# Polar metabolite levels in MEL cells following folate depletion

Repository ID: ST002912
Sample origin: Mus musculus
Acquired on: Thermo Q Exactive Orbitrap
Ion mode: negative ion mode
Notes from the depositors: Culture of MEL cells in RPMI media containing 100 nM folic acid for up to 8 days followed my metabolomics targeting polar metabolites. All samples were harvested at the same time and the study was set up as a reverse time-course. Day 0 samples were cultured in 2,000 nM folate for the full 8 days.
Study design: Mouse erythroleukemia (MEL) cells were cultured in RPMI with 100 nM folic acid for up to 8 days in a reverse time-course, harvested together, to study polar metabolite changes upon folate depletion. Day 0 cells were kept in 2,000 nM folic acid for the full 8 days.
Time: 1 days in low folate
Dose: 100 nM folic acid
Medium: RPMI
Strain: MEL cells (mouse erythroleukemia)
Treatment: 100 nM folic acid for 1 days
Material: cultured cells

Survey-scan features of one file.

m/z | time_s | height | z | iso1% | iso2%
142.999 | 638 | 2.2e5 | - | - | -
210.034 | 638 | 2.2e5 | - | - | -
140.012 | 638 | 1.4e5 | - | - | -
390.983 | 638 | 1.2e5 | - | - | -
380.048 | 638 | 9.9e4 | - | - | -
147.037 | 638 | 9.8e4 | - | - | -
184.048 | 638 | 9.8e4 | - | - | -
372.972 | 638 | 9.1e4 | - | - | -
129.025 | 638 | 7.9e4 | - | - | -
297.154 | 638 | 7.1e4 | - | - | -
200.021 | 638 | 7.0e4 | - | - | -
405.030 | 638 | 6.7e4 | - | - | -
421.040 | 638 | 5.8e4 | - | - | -
100.012 | 638 | 5.6e4 | - | - | -
144.031 | 638 | 5.3e4 | - | - | -
166.997 | 638 | 4.4e4 | - | - | -
238.021 | 638 | 3.5e4 | - | - | -
427.027 | 638 | 3.2e4 | - | - | -
98.967 | 640 | 4.8e5 | - | - | -
96.978 | 640 | 2.6e5 | - | - | -
163.025 | 640 | 2.2e5 | - | - | -
144.976 | 640 | 2.0e5 | - | - | -
419.069 | 640 | 1.5e5 | - | - | -
337.043 | 640 | 1.2e5 | - | - | -
440.073 | 640 | 1.1e5 | - | - | -
336.063 | 640 | 1.1e5 | - | - | -
152.036 | 640 | 1.1e5 | - | - | -
408.102 | 640 | 8.0e4 | - | - | -
208.047 | 640 | 6.9e4 | - | - | -
139.026 | 640 | 6.2e4 | - | - | -
140.036 | 640 | 5.4e4 | - | - | -
188.021 | 640 | 5.1e4 | - | - | -
163.062 | 640 | 4.6e4 | - | - | -
242.962 | 640 | 3.5e4 | - | - | -
103.999 | 643 | 2.1e5 | - | - | -
125.900 | 643 | 1.5e5 | - | - | -
228.028 | 643 | 1.4e5 | - | - | -
482.083 | 643 | 8.0e4 | - | - | -
91.022 | 643 | 5.5e4 | - | - | -
384.083 | 645 | 3.6e5 | - | - | -
427.055 | 645 | 3.5e5 | - | - | -
408.048 | 645 | 2.4e5 | - | - | -
451.051 | 645 | 1.9e5 | - | - | -
219.063 | 645 | 1.4e5 | - | - | -
201.052 | 645 | 1.3e5 | - | - | -
476.960 | 645 | 9.2e4 | - | - | -
426.058 | 645 | 8.3e4 | - | - | -
280.036 | 645 | 7.8e4 | - | - | -
199.171 | 645 | 7.3e4 | - | - | -
322.045 | 645 | 6.3e4 | - | - | -
366.975 | 645 | 6.2e4 | - | - | -
159.067 | 645 | 5.2e4 | - | - | -
266.089 | 645 | 4.6e4 | - | - | -
504.950 | 645 | 2.6e4 | - | - | -
505.075 | 645 | 2.4e4 | - | - | -
288.997 | 647 | 5.4e5 | - | - | -
425.039 | 647 | 3.6e5 | 1 | 15 | -
307.008 | 647 | 2.0e5 | - | - | -
250.973 | 647 | 2.0e5 | - | - | -
435.056 | 647 | 1.7e5 | - | - | -
245.972 | 647 | 1.4e5 | - | - | -
136.962 | 647 | 1.2e5 | - | - | -
406.033 | 647 | 1.2e5 | - | - | -
190.973 | 647 | 9.7e4 | - | - | -
424.043 | 647 | 8.6e4 | - | - | -
330.954 | 647 | 8.6e4 | - | - | -
96.985 | 647 | 7.5e4 | - | - | -
326.990 | 647 | 7.5e4 | - | - | -
294.984 | 647 | 6.8e4 | - | - | -
246.074 | 647 | 6.8e4 | - | - | -
467.046 | 647 | 6.6e4 | - | - | -
170.997 | 647 | 6.4e4 | - | - | -
169.099 | 647 | 6.2e4 | - | - | -
270.987 | 647 | 5.9e4 | - | - | -
168.082 | 647 | 5.1e4 | - | - | -
158.945 | 647 | 4.8e4 | - | - | -
501.218 | 647 | 4.1e4 | - | - | -
519.054 | 648 | 1.1e5 | - | - | -
361.019 | 650 | 5.3e5 | - | - | -
174.947 | 650 | 4.1e5 | - | - | -
216.929 | 650 | 3.3e5 | - | - | -
480.983 | 650 | 3.3e5 | - | - | -
403.557 | 650 | 2.5e5 | - | - | -
118.952 | 650 | 2.4e5 | - | - | -
314.906 | 650 | 2.2e5 | - | - | -
502.953 | 650 | 2.1e5 | 1 | 19 | -
254.914 | 650 | 1.7e5 | - | - | -
98.974 | 650 | 1.6e5 | - | - | -
136.950 | 650 | 1.4e5 | - | - | -
378.983 | 650 | 1.2e5 | - | - | -
334.881 | 650 | 1.0e5 | - | - | -
180.952 | 650 | 1.0e5 | - | - | -
314.994 | 650 | 8.4e4 | - | - | -
325.042 | 650 | 8.3e4 | - | - | -
198.918 | 650 | 7.2e4 | - | - | -
114.937 | 650 | 6.1e4 | - | - | -
144.067 | 650 | 5.9e4 | - | - | -
133.009 | 652 | 5.3e5 | - | - | -
123.902 | 652 | 4.2e5 | - | - | -
254.698 | 652 | 3.0e5 | - | - | -
345.024 | 652 | 2.6e5 | - | - | -
303.013 | 652 | 2.0e5 | - | - | -
423.024 | 652 | 1.9e5 | - | - | -
273.002 | 652 | 1.9e5 | - | - | -
382.552 | 652 | 1.7e5 | - | - | -
379.030 | 652 | 1.2e5 | - | - | -
125.900 | 652 | 1.2e5 | - | - | -
221.061 | 652 | 1.2e5 | - | - | -
386.017 | 652 | 1.1e5 | - | - | -
338.990 | 652 | 1.1e5 | - | - | -
266.968 | 652 | 1.0e5 | - | - | -
852.116 | 652 | 1.0e5 | - | - | -
401.017 | 652 | 8.2e4 | - | - | -
129.092 | 652 | 7.1e4 | - | - | -
629.139 | 652 | 4.8e4 | - | - | -
96.938 | 652 | 4.2e4 | - | - | -
193.036 | 652 | 3.6e4 | - | - | -
316.037 | 654 | 5.2e5 | - | - | -
71.014 | 654 | 5.0e5 | - | - | -
348.027 | 654 | 3.3e5 | - | - | -
332.032 | 654 | 3.3e5 | - | - | -
230.992 | 654 | 2.5e5 | - | - | -
350.042 | 654 | 2.5e5 | - | - | -
377.014 | 654 | 2.0e5 | - | - | -
154.996 | 654 | 1.9e5 | - | - | -
252.974 | 654 | 1.5e5 | - | - | -
159.011 | 654 | 1.0e5 | - | - | -
241.218 | 654 | 8.8e4 | - | - | -
238.978 | 654 | 7.9e4 | - | - | -
137.027 | 654 | 7.7e4 | - | - | -
127.040 | 654 | 6.3e4 | - | - | -
506.970 | 654 | 4.2e4 | - | - | -
350.053 | 654 | 4.1e4 | - | - | -
96.944 | 654 | 3.6e4 | - | - | -
308.993 | 657 | 4.9e5 | - | - | -
387.011 | 657 | 4.5e5 | - | - | -
133.065 | 657 | 3.2e5 | - | - | -
132.973 | 657 | 2.2e5 | - | - | -
133.023 | 657 | 2.0e5 | - | - | -
386.971 | 657 | 1.9e5 | - | - | -
119.017 | 657 | 1.1e5 | - | - | -
401.031 | 657 | 6.6e4 | - | - | -
177.005 | 657 | 6.0e4 | - | - | -
269.249 | 657 | 5.9e4 | - | - | -
459.034 | 657 | 5.8e4 | - | - | -
336.328 | 657 | 5.6e4 | - | - | -
299.016 | 657 | 4.7e4 | - | - | -
321.065 | 659 | 2.6e5 | - | - | -
161.046 | 659 | 2.5e5 | - | - | -
442.088 | 659 | 2.5e5 | - | - | -
96.978 | 659 | 2.4e5 | - | - | -
316.955 | 659 | 2.1e5 | - | - | -
423.056 | 659 | 9.7e4 | - | - | -
549.064 | 659 | 7.8e4 | - | - | -
579.076 | 659 | 7.5e4 | - | - | -
277.034 | 659 | 7.5e4 | - | - | -
188.972 | 659 | 7.1e4 | - | - | -
408.994 | 659 | 6.0e4 | - | - | -
395.011 | 659 | 5.2e4 | - | - | -
152.928 | 661 | 2.3e5 | - | - | -
314.966 | 661 | 2.1e5 | - | - | -
445.055 | 661 | 1.0e5 | - | - | -
199.002 | 661 | 1.0e5 | - | - | -
431.042 | 661 | 6.5e4 | - | - | -
505.042 | 661 | 5.1e4 | - | - | -
386.067 | 661 | 4.8e4 | - | - | -
73.030 | 661 | 4.6e4 | - | - | -
312.464 | 663 | 2.4e5 | - | - | -
235.992 | 663 | 2.2e5 | - | - | -
603.967 | 663 | 1.7e5 | - | - | -
550.942 | 663 | 1.5e5 | 1 | 39 | -
465.066 | 663 | 1.2e5 | - | - | -
708.026 | 663 | 1.1e5 | - | - | -
408.497 | 663 | 1.0e5 | - | - | -
274.141 | 663 | 9.5e4 | - | - | -
723.917 | 663 | 8.7e4 | - | - | -
818.005 | 663 | 7.6e4 | - | - | -
168.013 | 663 | 7.1e4 | - | - | -
294.994 | 663 | 7.0e4 | - | - | -
193.024 | 663 | 5.8e4 | - | - | -
501.219 | 663 | 4.9e4 | - | - | -
189.004 | 663 | 3.6e4 | - | - | -
505.610 | 665 | 6.7e4 | - | - | -
506.291 | 665 | 6.6e4 | - | - | -
561.949 | 666 | 4.2e5 | - | - | -
781.463 | 666 | 4.2e5 | 2 | 52 | -
565.962 | 666 | 3.0e5 | 1 | 18 | -
558.914 | 666 | 2.7e5 | - | - | -
158.926 | 666 | 2.7e5 | - | - | -
576.950 | 666 | 2.1e5 | 2 | 40 | -
311.470 | 666 | 2.0e5 | - | - | -
476.991 | 666 | 2.0e5 | - | - | -
351.058 | 666 | 1.9e5 | - | - | -
281.464 | 666 | 1.7e5 | - | - | -
74.994 | 666 | 1.5e5 | - | - | -
563.937 | 666 | 1.5e5 | - | - | -
532.451 | 666 | 1.4e5 | - | - | -
282.463 | 666 | 1.2e5 | - | - | -
641.916 | 666 | 1.2e5 | - | - | -
792.050 | 666 | 1.2e5 | - | - | -
260.861 | 666 | 1.2e5 | - | - | -
789.451 | 666 | 1.2e5 | - | - | -
271.966 | 666 | 1.1e5 | - | - | -
307.032 | 666 | 1.1e5 | - | - | -
577.948 | 666 | 1.1e5 | - | - | -
538.950 | 666 | 1.0e5 | - | - | -
583.967 | 666 | 9.7e4 | - | - | -
497.056 | 666 | 9.6e4 | - | - | -
792.449 | 666 | 9.3e4 | 1 | 79 | -
252.993 | 666 | 8.9e4 | - | - | -
584.939 | 666 | 7.6e4 | - | - | -
158.922 | 666 | 7.3e4 | - | - | -
291.454 | 666 | 6.9e4 | - | - | -
90.028 | 666 | 4.8e4 | - | - | -
505.678 | 666 | 3.7e4 | - | - | -
535.948 | 668 | 4.5e5 | 2 | 45 | -
549.940 | 668 | 4.0e5 | - | - | -
535.038 | 668 | 3.2e5 | - | - | -
392.905 | 668 | 3.2e5 | 1 | 18 | -
770.478 | 668 | 2.8e5 | 2 | 52 | -
278.952 | 668 | 2.5e5 | - | - | -
587.982 | 668 | 2.5e5 | - | - | -
203.068 | 668 | 1.9e5 | - | - | -
583.918 | 668 | 1.7e5 | - | - | -
293.487 | 668 | 1.6e5 | - | - | -
78.957 | 668 | 1.1e5 | - | - | -
290.968 | 668 | 1.0e5 | - | - | -
126.500 | 668 | 9.8e4 | - | - | -
276.981 | 668 | 9.1e4 | - | - | -
566.464 | 668 | 9.0e4 | 2 | 59 | -
796.034 | 668 | 8.4e4 | - | - | -
565.918 | 668 | 8.2e4 | - | - | -
463.971 | 668 | 7.3e4 | - | - | -
513.975 | 668 | 6.4e4 | - | - | -
143.072 | 668 | 6.0e4 | - | - | -
506.364 | 668 | 5.9e4 | - | - | -
447.992 | 668 | 5.1e4 | - | - | -
623.948 | 668 | 4.2e4 | - | - | -
505.958 | 669 | 2.4e5 | - | - | -
217.036 | 670 | 3.4e5 | - | - | -
156.944 | 670 | 1.4e5 | - | - | -
543.435 | 670 | 8.5e4 | - | - | -
417.022 | 670 | 7.5e4 | - | - | -
519.192 | 670 | 6.5e4 | - | - | -
113.036 | 670 | 5.9e4 | - | - | -
505.687 | 670 | 5.7e4 | - | - | -
171.103 | 670 | 5.6e4 | - | - | -
466.004 | 670 | 5.1e4 | - | - | -
506.300 | 670 | 4.4e4 | - | - | -
107.934 | 670 | 4.3e4 | - | - | -
156.067 | 670 | 3.8e4 | - | - | -
125.025 | 670 | 3.7e4 | - | - | -
546.504 | 673 | 4.1e5 | 2 | 55 | -
272.000 | 673 | 3.2e5 | - | - | -
135.036 | 673 | 2.4e5 | - | - | -
211.002 | 673 | 2.2e5 | - | - | -
282.523 | 673 | 1.7e5 | - | - | -
439.098 | 673 | 1.3e5 | - | - | -
390.956 | 673 | 1.1e5 | - | - | -
135.082 | 673 | 8.5e4 | - | - | -
265.148 | 673 | 8.2e4 | - | - | -
554.495 | 673 | 8.1e4 | - | - | -
172.002 | 673 | 7.5e4 | - | - | -
134.988 | 673 | 7.4e4 | - | - | -
473.171 | 673 | 7.4e4 | - | - | -
367.488 | 673 | 6.8e4 | - | - | -
233.031 | 673 | 6.5e4 | - | - | -
297.154 | 673 | 6.1e4 | - | - | -
317.100 | 673 | 5.9e4 | - | - | -
218.031 | 673 | 4.0e4 | - | - | -
135.040 | 673 | 3.5e4 | - | - | -
517.196 | 673 | 2.7e4 | - | - | -
415.038 | 675 | 3.9e5 | - | - | -
587.033 | 675 | 1.4e5 | - | - | -
304.983 | 675 | 9.9e4 | - | - | -
456.994 | 675 | 9.1e4 | - | - | -
735.985 | 675 | 8.5e4 | - | - | -
387.971 | 675 | 7.5e4 | - | - | -
419.025 | 675 | 7.5e4 | - | - | -
328.938 | 675 | 7.0e4 | - | - | -
533.207 | 675 | 6.4e4 | - | - | -
320.048 | 675 | 6.1e4 | - | - | -
244.962 | 675 | 6.1e4 | - | - | -
620.023 | 675 | 4.9e4 | - | - | -
326.189 | 675 | 4.3e4 | - | - | -
505.042 | 675 | 2.4e4 | - | - | -
742.073 | 677 | 5.4e5 | 1 | 30 | -
310.989 | 677 | 4.6e5 | - | - | -
309.507 | 677 | 3.3e5 | - | - | -
349.023 | 677 | 2.4e5 | - | - | -
425.040 | 677 | 2.1e5 | - | - | -
135.025 | 677 | 1.8e5 | - | - | -
135.035 | 677 | 1.8e5 | - | - | -
323.077 | 677 | 1.6e5 | - | - | -
125.900 | 677 | 1.3e5 | - | - | -
309.993 | 677 | 1.2e5 | - | - | -
135.037 | 677 | 1.0e5 | - | - | -
152.987 | 677 | 7.7e4 | - | - | -
382.040 | 677 | 7.6e4 | - | - | -
135.072 | 677 | 7.3e4 | - | - | -
346.949 | 677 | 6.4e4 | - | - | -
207.005 | 677 | 6.3e4 | - | - | -
135.045 | 677 | 5.0e4 | - | - | -
140.036 | 677 | 3.6e4 | - | - | -
527.067 | 677 | 3.5e4 | - | - | -
389.018 | 677 | 3.3e4 | - | - | -
185.082 | 677 | 3.2e4 | - | - | -
393.009 | 680 | 5.2e5 | 1 | 11 | -
407.029 | 680 | 3.4e5 | 1 | 14 | -
365.038 | 680 | 3.1e5 | 1 | 19 | -
390.038 | 680 | 2.6e5 | - | - | -
228.997 | 680 | 1.9e5 | - | - | -
406.032 | 680 | 1.0e5 | - | - | -
199.171 | 680 | 7.8e4 | - | - | -
332.063 | 680 | 7.7e4 | - | - | -
239.004 | 680 | 7.4e4 | - | - | -
157.012 | 680 | 6.9e4 | - | - | -
339.201 | 680 | 6.3e4 | - | - | -
134.978 | 680 | 6.2e4 | - | - | -
381.033 | 680 | 5.0e4 | - | - | -
176.021 | 680 | 4.4e4 | - | - | -
114.937 | 680 | 4.4e4 | - | - | -
424.056 | 680 | 3.8e4 | - | - | -
163.062 | 680 | 3.5e4 | - | - | -
104.036 | 680 | 3.3e4 | - | - | -
388.967 | 682 | 2.2e5 | - | - | -
362.052 | 682 | 9.1e4 | - | - | -
262.964 | 682 | 7.6e4 | - | - | -
310.009 | 682 | 5.8e4 | - | - | -
135.073 | 682 | 4.8e4 | - | - | -
380.017 | 682 | 4.5e4 | - | - | -
177.004 | 682 | 3.3e4 | - | - | -
349.055 | 684 | 4.2e5 | - | - | -
303.084 | 684 | 2.3e5 | - | - | -
467.046 | 684 | 2.2e5 | - | - | -
381.083 | 684 | 1.2e5 | - | - | -
294.180 | 684 | 9.4e4 | - | - | -
281.005 | 684 | 5.6e4 | - | - | -
127.040 | 684 | 5.1e4 | - | - | -
475.031 | 684 | 4.7e4 | - | - | -
220.984 | 684 | 4.1e4 | - | - | -
96.978 | 686 | 2.2e5 | - | - | -
347.003 | 686 | 2.2e5 | - | - | -
199.002 | 686 | 1.8e5 | - | - | -
357.001 | 686 | 1.7e5 | - | - | -
160.963 | 686 | 1.4e5 | - | - | -
435.056 | 686 | 1.4e5 | - | - | -
125.900 | 686 | 1.4e5 | - | - | -
519.053 | 686 | 1.3e5 | - | - | -
447.064 | 686 | 8.5e4 | - | - | -
80.965 | 686 | 8.3e4 | - | - | -
154.999 | 686 | 6.0e4 | - | - | -
144.067 | 686 | 5.8e4 | - | - | -
378.983 | 686 | 5.7e4 | - | - | -
328.993 | 686 | 5.3e4 | - | - | -
212.037 | 686 | 5.2e4 | - | - | -
400.995 | 686 | 5.1e4 | - | - | -
337.001 | 686 | 4.9e4 | - | - | -
302.011 | 686 | 4.9e4 | - | - | -
304.062 | 686 | 4.9e4 | - | - | -
451.051 | 686 | 4.4e4 | - | - | -
401.059 | 686 | 4.2e4 | - | - | -
137.025 | 686 | 4.2e4 | - | - | -
359.004 | 686 | 4.0e4 | - | - | -
187.098 | 686 | 3.8e4 | - | - | -
131.072 | 686 | 3.8e4 | - | - | -
331.008 | 689 | 3.1e5 | - | - | -
175.036 | 689 | 2.5e5 | - | - | -
361.019 | 689 | 2.5e5 | - | - | -
254.992 | 689 | 1.8e5 | - | - | -
132.031 | 689 | 1.7e5 | - | - | -
232.953 | 689 | 1.5e5 | - | - | -
377.014 | 689 | 1.3e5 | - | - | -
535.086 | 689 | 1.3e5 | - | - | -
360.106 | 689 | 1.2e5 | - | - | -
445.017 | 689 | 1.1e5 | - | - | -
206.968 | 689 | 1.0e5 | - | - | -
428.086 | 689 | 9.4e4 | - | - | -
186.047 | 689 | 7.9e4 | - | - | -
145.051 | 689 | 7.5e4 | - | - | -
340.969 | 689 | 5.4e4 | - | - | -
336.328 | 689 | 4.4e4 | - | - | -
366.938 | 689 | 4.4e4 | - | - | -
541.035 | 689 | 3.8e4 | - | - | -
395.025 | 689 | 3.5e4 | - | - | -
481.002 | 689 | 3.5e4 | - | - | -
465.090 | 689 | 3.3e4 | - | - | -
135.019 | 689 | 3.2e4 | - | - | -
380.049 | 689 | 2.7e4 | - | - | -
340.942 | 689 | 2.7e4 | - | - | -
233.155 | 689 | 2.7e4 | - | - | -
365.014 | 689 | 2.6e4 | - | - | -
288.960 | 691 | 8.9e4 | - | - | -
307.081 | 691 | 7.7e4 | - | - | -
226.943 | 691 | 7.3e4 | - | - | -
241.012 | 691 | 5.2e4 | - | - | -
136.965 | 691 | 4.7e4 | - | - | -
275.089 | 691 | 4.0e4 | - | - | -
235.122 | 691 | 3.4e4 | - | - | -
212.003 | 691 | 3.4e4 | - | - | -
